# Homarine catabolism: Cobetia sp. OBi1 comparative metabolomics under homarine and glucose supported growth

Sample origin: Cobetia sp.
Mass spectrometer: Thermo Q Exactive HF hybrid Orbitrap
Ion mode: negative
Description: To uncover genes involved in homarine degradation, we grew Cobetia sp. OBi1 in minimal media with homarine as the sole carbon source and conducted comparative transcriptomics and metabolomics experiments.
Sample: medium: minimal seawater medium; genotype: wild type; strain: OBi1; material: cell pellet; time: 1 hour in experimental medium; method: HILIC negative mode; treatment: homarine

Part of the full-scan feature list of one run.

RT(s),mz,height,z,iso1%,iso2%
5,85.998,6.1e7,-,-,-
5,61.987,3.8e7,-,-,-
5,66.009,9.8e6,-,-,-
5,116.928,4.1e6,-,-,-
5,88.003,8.4e5,-,-,-
5,96.969,7.9e5,-,-,-
5,63.991,3.0e5,-,-,-
5,114.019,2.8e5,-,-,-
6,80.964,5.6e6,-,-,-
6,83.024,2.2e6,-,-,-
6,109.040,1.7e6,-,-,-
6,85.028,1.4e6,-,-,-
6,107.035,1.2e6,-,-,-
6,146.965,1.0e6,-,-,-
6,94.992,8.6e5,-,-,-
6,132.056,8.2e5,-,-,-
6,75.008,6.9e5,-,-,-
6,68.013,6.5e5,-,-,-
6,72.008,6.0e5,-,-,-
6,145.051,5.0e5,-,-,-
6,122.035,4.5e5,-,-,-
6,136.051,4.5e5,-,-,-
6,95.024,4.0e5,-,-,-
6,82.029,4.0e5,-,-,-
6,99.019,3.7e5,-,-,-
6,87.019,3.7e5,-,-,-
6,100.985,3.6e5,-,-,-
6,82.960,3.0e5,-,-,-
6,87.044,2.9e5,-,-,-
6,97.040,2.8e5,-,-,-
7,212.075,1.2e8,1,11,4
7,115.003,2.9e5,-,-,-
8,96.959,3.9e6,-,-,-
8,117.018,3.7e5,-,-,-
9,91.021,3.0e5,-,-,-
10,61.001,4.2e5,-,-,-
12,82.040,5.0e5,-,-,-
17,96.976,4.4e5,-,-,-
18,128.034,3.0e5,-,-,-
19,112.998,6.1e5,1,5,-
20,106.040,5.2e6,1,5,1
20,109.040,7.8e5,-,-,-
20,107.035,6.9e5,1,6,-
20,132.056,4.4e5,-,-,-
20,92.024,4.1e5,-,-,-
20,145.051,3.0e5,-,-,-
20,120.056,3.0e5,-,-,-
27,109.040,6.0e5,-,-,-
31,61.987,2.8e6,-,-,-
39,86.024,4.4e5,-,-,-
41,75.008,5.1e5,-,-,-
41,65.013,4.3e5,-,-,-
46,75.008,4.6e5,-,-,-
52,75.008,4.8e5,-,-,-
53,114.935,6.6e5,-,-,-
53,96.976,5.3e5,-,-,-
54,116.933,3.0e5,-,-,-
56,92.024,4.2e5,-,-,-
59,75.008,5.5e5,-,-,-
60,156.012,1.2e7,1,7,-
60,213.078,7.9e6,1,4,-
60,214.071,3.3e6,-,-,-
60,61.987,3.2e6,-,-,-
60,210.059,4.0e5,1,10,-
60,141.000,2.9e5,-,-,-
61,61.001,4.8e5,-,-,-
62,91.029,5.3e5,-,-,-
62,132.056,5.0e5,1,9,-
62,120.056,3.6e5,-,-,-
63,116.928,6.3e5,-,-,-
63,96.976,5.6e5,-,-,-
64,109.040,7.0e5,-,-,-
65,96.959,5.3e5,-,-,-
65,84.008,2.9e5,-,-,-
66,112.998,4.8e5,1,6,-
67,96.976,5.4e5,-,-,-
72,82.040,4.2e5,-,-,-
73,65.013,5.2e5,-,-,-
76,75.008,5.4e5,-,-,-
83,733.503,3.0e5,1,38,10
91,96.959,5.7e5,-,-,-
91,145.051,2.9e5,-,-,-
92,199.170,5.4e5,1,13,-
92,215.165,5.3e5,1,15,-
95,171.139,2.1e6,1,11,-
97,157.123,4.1e6,1,9,-
97,65.013,6.4e5,-,-,-
97,82.040,5.1e5,-,-,-
98,109.040,7.9e5,-,-,-
98,107.035,6.3e5,1,5,-
98,92.024,4.0e5,-,-,-
99,106.040,5.1e6,1,5,1
99,91.029,5.2e5,-,-,-
99,132.056,4.3e5,-,-,-
99,145.051,3.2e5,-,-,-
99,120.056,3.0e5,-,-,-
101,143.107,2.6e6,1,9,-
101,61.987,2.6e6,-,-,-
102,75.008,5.0e5,-,-,-
102,116.928,5.0e5,-,-,-
105,65.013,5.4e5,-,-,-
108,129.091,1.3e6,1,8,-
108,242.176,3.3e5,-,-,-
121,115.075,8.3e6,1,6,-
124,61.987,2.6e6,-,-,-
125,138.019,3.8e5,1,9,-
130,135.044,8.1e5,-,-,-
134,169.008,4.5e5,-,-,-
135,91.021,1.4e6,-,-,-
135,237.125,6.3e5,1,16,-
136,101.060,3.9e6,1,5,-
136,209.045,2.0e6,-,-,-
136,103.039,5.6e5,-,-,-
136,159.102,2.9e5,-,-,-
137,121.029,1.4e6,1,7,-
137,357.062,3.7e5,-,-,-
137,113.035,3.6e5,-,-,-
137,178.027,3.3e5,-,-,-
140,154.947,6.2e5,-,-,-
140,87.044,3.1e5,1,7,-
141,109.040,4.7e5,-,-,-
141,65.013,2.9e5,-,-,-
143,116.928,4.8e5,-,-,-
150,172.957,2.2e6,-,-,-
150,337.907,4.3e5,-,-,-
154,61.987,2.6e6,-,-,-
154,124.990,1.1e6,1,3,4
156,96.959,7.5e5,-,-,-
160,112.998,4.0e5,-,-,-
164,106.040,5.5e6,-,-,-
164,109.040,8.0e5,-,-,-
164,65.013,5.7e5,-,-,-
164,82.040,5.4e5,-,-,-
164,92.024,4.6e5,-,-,-
167,132.056,4.7e5,-,-,-
167,120.056,2.9e5,-,-,-
168,125.035,4.7e5,-,-,-
170,145.051,3.4e5,-,-,-
173,112.998,3.5e5,-,-,-
174,75.008,4.8e5,-,-,-
181,129.060,7.2e6,1,5,-
182,116.928,4.5e5,-,-,-
187,96.976,7.3e5,-,-,-
187,132.056,3.4e5,-,-,-
189,75.008,5.2e5,-,-,-
191,65.013,4.7e5,-,-,-
194,121.051,3.3e5,-,-,-
199,116.928,4.3e5,-,-,-
200,158.008,5.8e5,-,-,-
201,210.059,3.2e5,-,-,-
203,96.959,4.9e5,-,-,-
203,122.024,3.7e5,-,-,-
204,112.998,3.8e5,-,-,-
205,109.040,4.5e5,-,-,-
208,61.987,2.6e6,-,-,-
208,75.008,5.6e5,-,-,-
209,91.029,3.6e5,-,-,-
212,132.056,6.5e5,-,-,-
212,65.013,5.6e5,-,-,-
212,107.043,4.0e5,-,-,-
212,105.045,3.6e5,-,-,-
212,130.040,3.0e5,-,-,-
212,163.062,3.0e5,-,-,-
213,122.024,4.6e5,1,11,-
214,186.006,5.3e5,-,-,-
216,112.039,6.5e5,-,-,-
216,159.049,3.3e5,-,-,-
217,82.040,4.8e5,-,-,-
217,65.013,4.7e5,-,-,-
219,158.045,4.6e6,-,-,-
223,106.040,8.7e6,1,5,-
223,91.029,7.9e5,1,8,-
223,132.056,6.8e5,1,6,-
223,65.013,5.9e5,-,-,-
223,82.040,5.8e5,-,-,-
223,92.024,5.8e5,-,-,-
223,145.051,5.3e5,-,-,-
223,120.056,4.4e5,-,-,-
223,133.051,3.8e5,-,-,-
223,136.051,3.6e5,-,-,-
223,68.013,3.4e5,-,-,-
223,163.062,3.4e5,-,-,-
223,130.040,3.2e5,-,-,-
223,110.035,3.1e5,-,-,-
223,82.029,2.8e5,-,-,-
224,109.040,1.0e6,1,7,-
225,107.035,1.5e6,-,-,-
225,121.051,5.8e5,-,-,-
225,148.051,3.0e5,-,-,-
225,124.051,3.0e5,-,-,-
227,87.008,5.3e5,-,-,-
227,96.959,5.0e5,-,-,-
228,95.979,1.1e6,-,-,-
231,111.019,1.9e6,1,5,-
236,101.023,4.0e5,-,-,-
240,106.040,3.9e6,1,4,1
240,65.013,4.2e5,-,-,-
240,96.959,4.0e5,-,-,-
241,189.033,4.1e5,1,9,-
242,75.008,3.8e5,-,-,-
